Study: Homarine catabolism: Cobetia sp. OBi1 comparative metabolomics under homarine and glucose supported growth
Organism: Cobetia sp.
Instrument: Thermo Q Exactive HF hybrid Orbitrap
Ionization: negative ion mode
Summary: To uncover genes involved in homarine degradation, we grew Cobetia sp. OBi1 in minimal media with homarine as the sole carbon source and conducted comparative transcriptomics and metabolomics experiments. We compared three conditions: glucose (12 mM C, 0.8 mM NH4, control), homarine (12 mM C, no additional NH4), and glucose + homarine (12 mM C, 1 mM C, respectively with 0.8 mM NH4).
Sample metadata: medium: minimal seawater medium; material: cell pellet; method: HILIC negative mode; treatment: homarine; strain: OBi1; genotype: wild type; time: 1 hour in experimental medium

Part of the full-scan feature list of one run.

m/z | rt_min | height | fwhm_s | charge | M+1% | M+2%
96.044 | 17.01 | 3.0e4 | 20 | - | - | -
98.966 | 17.02 | 2.0e5 | 16 | - | - | -
192.911 | 17.04 | 3.2e4 | 13 | - | - | -
61.009 | 17.06 | 4.2e4 | 14 | - | - | -
235.121 | 17.06 | 4.1e4 | 32 | - | - | -
96.976 | 17.08 | 3.1e5 | 9 | - | - | -
220.936 | 17.08 | 3.4e4 | 11 | - | - | -
156.996 | 17.08 | 3.0e4 | 44 | - | - | -
74.993 | 17.11 | 2.4e5 | 24 | - | - | -
122.035 | 17.13 | 3.0e5 | 17 | - | - | -
122.035 | 17.18 | 2.5e5 | 10 | - | - | -
97.003 | 17.20 | 3.5e4 | 10 | - | - | -
96.976 | 17.22 | 2.6e5 | 11 | - | - | -
157.011 | 17.22 | 7.0e4 | 17 | - | - | -
143.070 | 17.22 | 3.4e4 | 58 | - | - | -
98.966 | 17.24 | 2.0e5 | 21 | - | - | -
123.901 | 17.25 | 2.2e5 | 99 | - | - | -
125.899 | 17.25 | 8.1e4 | 13 | - | - | -
126.904 | 17.25 | 6.5e4 | 5 | - | - | -
95.060 | 17.27 | 3.7e4 | 30 | - | - | -
147.055 | 17.27 | 3.2e4 | 28 | - | - | -
115.029 | 17.32 | 4.9e4 | 10 | - | - | -
93.033 | 17.34 | 2.8e5 | 88 | - | - | -
93.019 | 17.34 | 9.3e4 | 6 | - | - | -
212.131 | 17.34 | 7.1e4 | 8 | - | - | -
68.024 | 17.34 | 6.4e4 | 18 | - | - | -
147.030 | 17.34 | 6.3e4 | 7 | - | - | -
94.040 | 17.34 | 5.1e4 | 19 | - | - | -
119.035 | 17.34 | 4.0e4 | 16 | - | - | -
122.071 | 17.34 | 3.3e4 | 24 | - | - | -
176.082 | 17.38 | 4.1e4 | 32 | - | - | -
94.994 | 17.38 | 3.9e4 | 57 | - | - | -
120.030 | 17.38 | 3.9e4 | 11 | - | - | -
139.974 | 17.38 | 3.8e4 | 62 | - | - | -
215.068 | 17.38 | 3.1e4 | 17 | - | - | -
224.930 | 17.38 | 3.1e4 | 25 | - | - | -
107.037 | 17.39 | 4.9e4 | 26 | - | - | -
80.024 | 17.39 | 4.8e4 | 43 | - | - | -
149.054 | 17.39 | 4.3e4 | 19 | - | - | -
172.070 | 17.39 | 3.2e4 | 10 | - | - | -
227.038 | 17.41 | 4.2e4 | 81 | - | - | -
80.011 | 17.43 | 1.3e5 | 309 | - | - | -
180.077 | 17.43 | 3.7e4 | 33 | - | - | -
93.019 | 17.44 | 5.8e4 | 11 | - | - | -
78.972 | 17.44 | 3.6e4 | 18 | - | - | -
212.017 | 17.46 | 6.5e4 | 17 | - | - | -
137.071 | 17.46 | 3.2e4 | 9 | - | - | -
61.036 | 17.48 | 6.0e4 | 27 | - | - | -
127.039 | 17.48 | 3.0e4 | 9 | - | - | -
61.009 | 17.50 | 6.6e4 | 19 | - | - | -
134.972 | 17.50 | 3.5e4 | 22 | - | - | -
328.925 | 17.50 | 3.4e4 | 42 | - | - | -
120.019 | 17.51 | 7.5e4 | 23 | - | - | -
135.030 | 17.51 | 6.4e4 | 8 | - | - | -
225.089 | 17.51 | 6.3e4 | 16 | - | - | -
200.093 | 17.51 | 6.3e4 | 5 | - | - | -
132.019 | 17.51 | 4.9e4 | 8 | - | - | -
143.035 | 17.51 | 4.4e4 | 17 | - | - | -
167.057 | 17.51 | 3.3e4 | 15 | - | - | -
199.073 | 17.51 | 3.1e4 | 15 | - | - | -
230.105 | 17.51 | 3.1e4 | 69 | - | - | -
121.040 | 17.53 | 2.0e5 | 18 | - | - | -
138.066 | 17.53 | 1.6e5 | 25 | - | - | -
76.003 | 17.53 | 1.3e5 | 11 | - | - | -
144.056 | 17.53 | 1.3e5 | 7 | - | - | -
161.046 | 17.53 | 1.3e5 | 19 | - | - | -
172.062 | 17.53 | 1.3e5 | 6 | - | - | -
173.046 | 17.53 | 1.2e5 | 18 | - | - | -
198.078 | 17.53 | 1.2e5 | 7 | - | - | -
135.055 | 17.53 | 9.6e4 | 17 | - | - | -
184.062 | 17.53 | 8.8e4 | 5 | - | - | -
201.078 | 17.53 | 8.3e4 | 7 | - | - | -
174.067 | 17.53 | 8.2e4 | 5 | - | - | -
165.077 | 17.53 | 8.1e4 | 8 | - | - | -
158.046 | 17.53 | 7.2e4 | 18 | - | - | -
135.067 | 17.53 | 6.5e4 | 5 | - | - | -
193.072 | 17.53 | 6.5e4 | 16 | - | - | -
178.061 | 17.53 | 6.3e4 | 9 | - | - | -
151.062 | 17.53 | 5.7e4 | 7 | - | - | -
243.100 | 17.53 | 4.3e4 | 19 | - | - | -
204.088 | 17.53 | 4.3e4 | 12 | - | - | -
135.019 | 17.53 | 3.9e4 | 16 | - | - | -
199.062 | 17.53 | 3.8e4 | 15 | - | - | -
155.035 | 17.53 | 3.8e4 | 20 | - | - | -
172.051 | 17.53 | 3.7e4 | 9 | - | - | -
188.093 | 17.53 | 3.6e4 | 20 | - | - | -
158.054 | 17.53 | 3.5e4 | 8 | - | - | -
153.030 | 17.53 | 3.4e4 | 6 | - | - | -
177.041 | 17.53 | 3.3e4 | 11 | - | - | -
241.084 | 17.53 | 3.0e4 | 18 | - | - | -
85.040 | 17.55 | 4.0e4 | 31 | - | - | -
140.993 | 17.55 | 3.7e4 | 40 | - | - | -
168.077 | 17.55 | 3.6e4 | 95 | - | - | -
98.966 | 17.58 | 1.5e5 | 5 | - | - | -
260.874 | 17.60 | 7.1e4 | 13 | - | - | -
158.924 | 17.60 | 5.3e4 | 14 | - | - | -
282.855 | 17.60 | 3.4e4 | 15 | - | - | -
238.891 | 17.62 | 2.8e5 | 13 | - | - | -
155.946 | 17.65 | 3.4e4 | 9 | - | - | -
214.081 | 17.67 | 1.7e5 | 11 | - | - | -
137.054 | 17.67 | 4.3e4 | 22 | - | - | -
76.987 | 17.69 | 1.7e5 | 5 | - | - | -
123.030 | 17.69 | 3.8e4 | 25 | - | - | -
125.071 | 17.69 | 3.3e4 | 26 | - | - | -
212.016 | 17.70 | 4.6e4 | 8 | - | - | -
176.941 | 17.72 | 3.6e4 | 44 | - | - | -
96.976 | 17.77 | 2.9e5 | 16 | - | - | -
98.966 | 17.81 | 1.2e5 | 15 | - | - | -
61.027 | 17.83 | 5.4e4 | 17 | - | - | -
172.969 | 17.83 | 3.5e4 | 25 | - | - | -
177.041 | 17.83 | 3.4e4 | 11 | - | - | -
235.121 | 17.84 | 3.9e4 | 22 | - | - | -
224.930 | 17.84 | 3.8e4 | 31 | - | - | -
172.051 | 17.84 | 3.3e4 | 19 | - | - | -
99.055 | 17.84 | 3.1e4 | 12 | - | - | -
99.044 | 17.86 | 3.1e4 | 32 | - | - | -
96.976 | 17.88 | 2.8e5 | 25 | - | - | -
210.059 | 18.04 | 2.7e5 | 31 | - | - | -
61.009 | 18.04 | 7.1e4 | 26 | - | - | -
61.027 | 18.04 | 6.5e4 | 32 | - | - | -
141.000 | 18.05 | 2.1e5 | 177 | - | - | -
87.044 | 18.05 | 1.9e5 | 85 | - | - | -
212.019 | 18.05 | 7.6e4 | 26 | - | - | -
61.004 | 18.05 | 5.4e4 | 46 | - | - | -
120.030 | 18.05 | 4.9e4 | 19 | - | - | -
227.041 | 18.05 | 4.8e4 | 74 | - | - | -
78.972 | 18.05 | 3.4e4 | 69 | - | - | -
157.086 | 18.05 | 3.2e4 | 23 | - | - | -
119.035 | 18.07 | 4.2e4 | 9 | - | - | -
61.115 | 18.09 | 1.7e5 | 30 | - | - | -
109.941 | 18.09 | 7.8e4 | 81 | - | - | -
68.024 | 18.09 | 6.6e4 | 23 | - | - | -
211.277 | 18.09 | 6.3e4 | 29 | - | - | -
155.045 | 18.09 | 4.3e4 | 73 | - | - | -
98.966 | 18.11 | 1.3e5 | 19 | - | - | -
135.055 | 18.11 | 7.3e4 | 24 | - | - | -
107.037 | 18.11 | 5.4e4 | 18 | - | - | -
237.089 | 18.11 | 3.7e4 | 52 | - | - | -
207.088 | 18.11 | 3.3e4 | 11 | - | - | -
93.019 | 18.12 | 8.8e4 | 19 | - | - | -
61.036 | 18.12 | 6.5e4 | 13 | - | - | -
212.016 | 18.12 | 6.0e4 | 11 | - | - | -
74.993 | 18.14 | 3.0e5 | 62 | - | - | -
110.043 | 18.14 | 9.2e4 | 121 | - | - | -
136.948 | 18.14 | 5.1e4 | 52 | - | - | -
172.969 | 18.14 | 3.9e4 | 12 | - | - | -
124.039 | 18.14 | 3.6e4 | 12 | - | - | -
218.068 | 18.14 | 3.2e4 | 7 | - | - | -
145.097 | 18.16 | 7.2e4 | 24 | - | - | -
186.933 | 18.16 | 4.6e4 | 51 | - | - | -
211.062 | 18.16 | 4.5e4 | 36 | - | - | -
99.055 | 18.16 | 3.1e4 | 18 | - | - | -
99.044 | 18.16 | 3.0e4 | 11 | - | - | -
96.056 | 18.17 | 1.1e5 | 151 | - | - | -
139.937 | 18.17 | 5.8e4 | 63 | - | - | -
85.040 | 18.17 | 3.8e4 | 36 | - | - | -
111.936 | 18.17 | 3.6e4 | 34 | - | - | -
212.133 | 18.19 | 6.9e4 | 53 | - | - | -
146.096 | 18.19 | 3.4e4 | 13 | - | - | -
272.883 | 18.19 | 3.4e4 | 12 | - | - | -
294.904 | 18.19 | 3.0e4 | 77 | - | - | -
112.998 | 18.21 | 2.7e5 | 181 | - | - | -
84.019 | 18.21 | 1.3e5 | 31 | - | - | -
184.937 | 18.21 | 8.4e4 | 85 | - | - | -
184.062 | 18.21 | 7.8e4 | 15 | - | - | -
96.019 | 18.21 | 4.0e4 | 33 | - | - | -
206.163 | 18.21 | 3.9e4 | 52 | - | - | -
255.100 | 18.21 | 3.6e4 | 34 | - | - | -
139.974 | 18.21 | 3.4e4 | 63 | - | - | -
310.878 | 18.21 | 3.3e4 | 9 | - | - | -
172.070 | 18.21 | 3.0e4 | 13 | - | - | -
143.070 | 18.21 | 3.0e4 | 7 | - | - | -
182.056 | 18.23 | 3.8e4 | 21 | - | - | -
121.059 | 18.23 | 3.6e4 | 46 | - | - | -
181.958 | 18.23 | 3.4e4 | 10 | - | - | -
61.010 | 18.23 | 3.1e4 | 15 | - | - | -
84.044 | 18.23 | 3.0e4 | 16 | - | - | -
212.018 | 18.24 | 7.2e4 | 34 | - | - | -
211.073 | 18.24 | 3.8e4 | 17 | - | - | -
198.022 | 18.24 | 3.3e4 | 25 | - | - | -
128.009 | 18.26 | 3.8e4 | 28 | - | - | -
182.931 | 18.26 | 3.7e4 | 71 | - | - | -
153.066 | 18.26 | 3.2e4 | 7 | - | - | -
94.003 | 18.28 | 8.2e4 | 14 | - | - | -
155.035 | 18.28 | 4.6e4 | 39 | - | - | -
172.051 | 18.28 | 3.8e4 | 47 | - | - | -
312.902 | 18.28 | 3.1e4 | 46 | - | - | -
134.046 | 18.28 | 3.0e4 | 9 | - | - | -
123.030 | 18.30 | 5.3e4 | 28 | - | - | -
300.904 | 18.31 | 3.0e4 | 30 | - | - | -
155.946 | 18.33 | 4.2e4 | 62 | - | - | -
125.071 | 18.33 | 3.0e4 | 40 | - | - | -
159.067 | 18.35 | 2.7e5 | 44 | - | - | -
76.003 | 18.35 | 2.3e5 | 5 | - | - | -
76.987 | 18.35 | 2.1e5 | 21 | - | - | -
69.008 | 18.35 | 2.0e5 | 22 | - | - | -
116.024 | 18.35 | 1.8e5 | 24 | - | - | -
172.062 | 18.35 | 1.3e5 | 26 | - | - | -
173.046 | 18.35 | 1.3e5 | 26 | - | - | -
104.024 | 18.35 | 1.1e5 | 5 | - | - | -
127.050 | 18.35 | 9.9e4 | 54 | - | - | -
135.030 | 18.35 | 9.9e4 | 15 | - | - | -
216.089 | 18.35 | 9.9e4 | 16 | - | - | -
89.013 | 18.35 | 8.5e4 | 32 | - | - | -
160.062 | 18.35 | 7.9e4 | 6 | - | - | -
120.019 | 18.35 | 7.7e4 | 22 | - | - | -
201.078 | 18.35 | 7.6e4 | 19 | - | - | -
151.062 | 18.35 | 7.0e4 | 7 | - | - | -
147.030 | 18.35 | 6.9e4 | 11 | - | - | -
135.067 | 18.35 | 6.8e4 | 17 | - | - | -
174.078 | 18.35 | 6.5e4 | 25 | - | - | -
154.061 | 18.35 | 6.5e4 | 15 | - | - | -
79.029 | 18.35 | 6.3e4 | 31 | - | - | -
188.057 | 18.35 | 6.2e4 | 30 | - | - | -
183.067 | 18.35 | 6.1e4 | 29 | - | - | -
97.003 | 18.35 | 6.0e4 | 21 | - | - | -
94.040 | 18.35 | 6.0e4 | 6 | - | - | -
205.073 | 18.35 | 5.8e4 | 22 | - | - | -
203.093 | 18.35 | 5.5e4 | 22 | - | - | -
176.057 | 18.35 | 5.4e4 | 6 | - | - | -
176.082 | 18.35 | 5.4e4 | 6 | - | - | -
115.029 | 18.35 | 5.2e4 | 13 | - | - | -
73.016 | 18.35 | 5.2e4 | 24 | - | - | -
141.030 | 18.35 | 5.1e4 | 30 | - | - | -
61.008 | 18.35 | 4.9e4 | 23 | - | - | -
199.062 | 18.35 | 4.9e4 | 43 | - | - | -
243.100 | 18.35 | 4.7e4 | 31 | - | - | -
199.073 | 18.35 | 4.6e4 | 12 | - | - | -
177.041 | 18.35 | 4.5e4 | 35 | - | - | -
185.046 | 18.35 | 4.1e4 | 20 | - | - | -
153.030 | 18.35 | 4.1e4 | 47 | - | - | -
168.041 | 18.35 | 4.0e4 | 39 | - | - | -
112.050 | 18.35 | 4.0e4 | 22 | - | - | -
147.055 | 18.35 | 3.8e4 | 22 | - | - | -
137.071 | 18.35 | 3.5e4 | 8 | - | - | -
188.093 | 18.35 | 3.2e4 | 43 | - | - | -
114.055 | 18.35 | 3.1e4 | 12 | - | - | -
215.068 | 18.35 | 3.1e4 | 12 | - | - | -
117.019 | 18.37 | 8.4e4 | 11 | - | - | -
174.066 | 18.37 | 6.6e4 | 31 | - | - | -
204.089 | 18.37 | 4.9e4 | 7 | - | - | -
200.057 | 18.37 | 4.5e4 | 11 | - | - | -
164.065 | 18.37 | 3.9e4 | 22 | - | - | -
149.035 | 18.37 | 3.3e4 | 54 | - | - | -
222.915 | 18.37 | 3.0e4 | 27 | - | - | -
214.081 | 18.38 | 1.7e5 | 17 | - | - | -
146.054 | 18.38 | 6.8e4 | 7 | - | - | -
210.078 | 18.38 | 6.7e4 | 15 | - | - | -
185.083 | 18.38 | 6.3e4 | 26 | - | - | -
228.089 | 18.38 | 5.8e4 | 39 | - | - | -
196.062 | 18.38 | 4.5e4 | 31 | - | - | -
232.084 | 18.38 | 3.8e4 | 21 | - | - | -
217.072 | 18.38 | 3.5e4 | 35 | - | - | -
94.994 | 18.38 | 3.0e4 | 14 | - | - | -
129.091 | 18.42 | 7.5e4 | 167 | - | - | -
135.038 | 18.42 | 3.2e4 | 28 | - | - | -
122.035 | 18.44 | 3.1e5 | 4 | - | - | -
87.008 | 18.44 | 1.9e5 | 75 | - | - | -
90.970 | 18.44 | 1.8e5 | 187 | - | - | -
122.966 | 18.44 | 1.1e5 | 115 | - | - | -
93.045 | 18.44 | 5.0e4 | 36 | - | - | -
111.008 | 18.44 | 4.3e4 | 12 | - | - | -
134.054 | 18.44 | 3.4e4 | 26 | - | - | -
111.936 | 18.44 | 3.2e4 | 13 | - | - | -
107.037 | 18.46 | 6.0e4 | 15 | - | - | -
80.024 | 18.46 | 5.2e4 | 41 | - | - | -
155.045 | 18.46 | 4.4e4 | 14 | - | - | -
85.003 | 18.46 | 4.1e4 | 16 | - | - | -
241.084 | 18.46 | 3.5e4 | 12 | - | - | -
93.019 | 18.46 | 3.4e4 | 6 | - | - | -
284.268 | 18.47 | 4.1e4 | 28 | - | - | -
158.071 | 18.47 | 4.1e4 | 46 | - | - | -
320.896 | 18.47 | 4.0e4 | 12 | - | - | -
61.001 | 18.49 | 3.0e5 | 24 | - | - | -
224.915 | 18.51 | 3.7e4 | 122 | - | - | -
224.930 | 18.52 | 3.7e4 | 47 | - | - | -
96.976 | 18.56 | 2.6e5 | 7 | - | - | -
107.037 | 18.59 | 4.1e4 | 4 | - | - | -
98.966 | 18.63 | 1.7e5 | 10 | - | - | -
126.904 | 18.63 | 5.5e4 | 9 | - | - | -
96.976 | 18.66 | 2.7e5 | 13 | - | - | -
230.105 | 18.70 | 3.4e4 | 16 | - | - | -
138.940 | 18.70 | 3.0e4 | 30 | - | - | -
212.131 | 18.72 | 4.3e4 | 10 | - | - | -
117.091 | 18.72 | 3.5e4 | 41 | - | - | -
111.936 | 18.72 | 3.1e4 | 27 | - | - | -
135.038 | 18.73 | 3.3e4 | 25 | - | - | -
61.027 | 18.75 | 5.9e4 | 16 | - | - | -
61.017 | 18.77 | 9.3e4 | 8 | - | - | -
116.024 | 18.79 | 1.3e5 | 33 | - | - | -
137.046 | 18.79 | 5.4e4 | 16 | - | - | -
151.070 | 18.79 | 3.8e4 | 15 | - | - | -
98.966 | 18.82 | 1.7e5 | 5 | - | - | -
143.070 | 18.86 | 3.8e4 | 41 | - | - | -
272.883 | 18.87 | 3.0e4 | 20 | - | - | -
93.033 | 18.89 | 2.9e5 | 80 | - | - | -
93.019 | 18.89 | 6.7e4 | 3 | - | - | -
85.040 | 18.89 | 3.4e4 | 49 | - | - | -
98.024 | 18.91 | 2.7e5 | 87 | - | - | -
141.000 | 18.91 | 1.8e5 | 32 | - | - | -
141.066 | 18.91 | 4.0e4 | 18 | - | - | -
123.030 | 18.91 | 4.0e4 | 26 | - | - | -
132.029 | 18.91 | 3.2e4 | 49 | - | - | -
139.014 | 18.91 | 3.1e4 | 9 | - | - | -
109.003 | 18.91 | 3.1e4 | 6 | - | - | -
68.024 | 18.92 | 5.3e4 | 15 | - | - | -
61.027 | 18.92 | 4.7e4 | 18 | - | - | -
96.019 | 18.92 | 3.9e4 | 28 | - | - | -
168.041 | 18.92 | 3.5e4 | 30 | - | - | -
205.094 | 18.94 | 1.3e5 | 28 | - | - | -
173.104 | 18.94 | 1.2e5 | 25 | - | - | -
212.131 | 18.94 | 5.6e4 | 5 | - | - | -
311.059 | 18.94 | 3.5e4 | 23 | - | - | -
61.000 | 18.96 | 2.9e5 | 28 | - | - | -
128.009 | 18.96 | 3.2e4 | 13 | - | - | -
98.966 | 18.97 | 1.9e5 | 14 | - | - | -
245.087 | 18.97 | 4.3e4 | 31 | - | - | -
127.896 | 18.97 | 3.9e4 | 33 | - | - | -
132.867 | 18.97 | 3.4e4 | 17 | - | - | -
120.030 | 18.97 | 2.9e4 | 16 | - | - | -
112.984 | 18.99 | 1.4e5 | 195 | - | - | -
129.091 | 18.99 | 8.7e4 | 44 | - | - | -
208.934 | 18.99 | 5.3e4 | 12 | - | - | -
140.993 | 18.99 | 4.2e4 | 38 | - | - | -
182.109 | 18.99 | 3.5e4 | 31 | - | - | -
99.055 | 18.99 | 2.9e4 | 21 | - | - | -
134.894 | 19.01 | 1.9e5 | 8 | - | - | -
156.996 | 19.01 | 4.0e4 | 42 | - | - | -
107.037 | 19.02 | 5.1e4 | 30 | - | - | -
182.056 | 19.02 | 3.6e4 | 5 | - | - | -
147.055 | 19.02 | 3.1e4 | 13 | - | - | -
215.093 | 19.02 | 3.0e4 | 7 | - | - | -
61.001 | 19.04 | 2.6e5 | 7 | - | - | -
187.070 | 19.04 | 3.5e4 | 29 | - | - | -
138.092 | 19.06 | 1.3e5 | 28 | - | - | -
125.899 | 19.06 | 1.0e5 | 28 | - | - | -
80.024 | 19.06 | 3.3e4 | 8 | - | - | -
218.068 | 19.06 | 3.1e4 | 22 | - | - | -
258.921 | 19.08 | 3.4e4 | 31 | - | - | -
61.017 | 19.09 | 1.2e5 | 12 | - | - | -
61.998 | 19.09 | 9.4e4 | 13 | - | - | -
61.009 | 19.09 | 5.1e4 | 30 | - | - | -
124.039 | 19.09 | 3.3e4 | 34 | - | - | -
98.966 | 19.11 | 1.3e5 | 9 | - | - | -
122.035 | 19.14 | 2.9e5 | 11 | - | - | -
255.100 | 19.16 | 3.0e4 | 15 | - | - | -
123.030 | 19.16 | 3.0e4 | 32 | - | - | -
61.027 | 19.18 | 5.5e4 | 8 | - | - | -
96.976 | 19.19 | 2.6e5 | 11 | - | - | -
212.132 | 19.19 | 5.2e4 | 24 | - | - | -
182.931 | 19.21 | 4.1e4 | 71 | - | - | -
116.958 | 19.25 | 4.2e4 | 120 | - | - | -
254.919 | 19.30 | 3.7e4 | 25 | - | - | -
188.093 | 19.33 | 4.1e4 | 23 | - | - | -
169.051 | 19.33 | 3.8e4 | 18 | - | - | -
172.070 | 19.33 | 3.8e4 | 23 | - | - | -
300.904 | 19.33 | 3.1e4 | 25 | - | - | -
98.966 | 19.35 | 1.1e5 | 16 | - | - | -
96.976 | 19.37 | 2.6e5 | 9 | - | - | -
61.027 | 19.37 | 5.8e4 | 29 | - | - | -
138.940 | 19.37 | 3.1e4 | 23 | - | - | -
183.004 | 19.37 | 3.1e4 | 7 | - | - | -
118.008 | 19.39 | 3.8e4 | 123 | - | - | -
276.932 | 19.39 | 3.3e4 | 23 | - | - | -
212.015 | 19.40 | 4.8e4 | 6 | - | - | -
152.034 | 19.40 | 3.5e4 | 16 | - | - | -
143.070 | 19.42 | 3.5e4 | 46 | - | - | -
232.084 | 19.42 | 3.3e4 | 21 | - | - | -
61.001 | 19.44 | 1.3e5 | 6 | - | - | -
185.046 | 19.45 | 3.2e4 | 7 | - | - | -
93.028 | 19.49 | 3.7e4 | 50 | - | - | -
110.043 | 19.51 | 7.1e4 | 17 | - | - | -
80.024 | 19.51 | 3.6e4 | 32 | - | - | -
159.030 | 19.52 | 4.3e4 | 11 | - | - | -
168.041 | 19.52 | 3.9e4 | 5 | - | - | -
243.100 | 19.52 | 3.2e4 | 24 | - | - | -
99.019 | 19.54 | 2.6e5 | 46 | - | - | -
96.976 | 19.54 | 2.6e5 | 7 | - | - | -
138.030 | 19.54 | 9.4e4 | 35 | - | - | -
119.035 | 19.54 | 5.2e4 | 11 | - | - | -
79.029 | 19.54 | 4.2e4 | 28 | - | - | -
139.061 | 19.54 | 3.4e4 | 13 | - | - | -
98.966 | 19.56 | 1.4e5 | 8 | - | - | -
212.018 | 19.56 | 7.7e4 | 38 | - | - | -
227.045 | 19.56 | 4.3e4 | 19 | - | - | -
224.915 | 19.56 | 3.0e4 | 30 | - | - | -
214.080 | 19.58 | 2.3e5 | 100 | - | - | -
61.009 | 19.58 | 5.2e4 | 16 | - | - | -
164.065 | 19.58 | 3.2e4 | 26 | - | - | -
182.056 | 19.58 | 3.0e4 | 11 | - | - | -
171.019 | 19.58 | 3.0e4 | 34 | - | - | -
112.998 | 19.59 | 2.6e5 | 63 | - | - | -
265.148 | 19.59 | 1.3e5 | 6 | - | - | -
146.096 | 19.59 | 3.6e4 | 56 | - | - | -
258.081 | 19.59 | 3.3e4 | 35 | - | - | -
139.974 | 19.59 | 3.2e4 | 117 | - | - | -
93.019 | 19.61 | 8.8e4 | 11 | - | - | -
68.024 | 19.61 | 6.3e4 | 17 | - | - | -
135.035 | 19.61 | 3.2e4 | 25 | - | - | -
120.030 | 19.61 | 3.2e4 | 13 | - | - | -
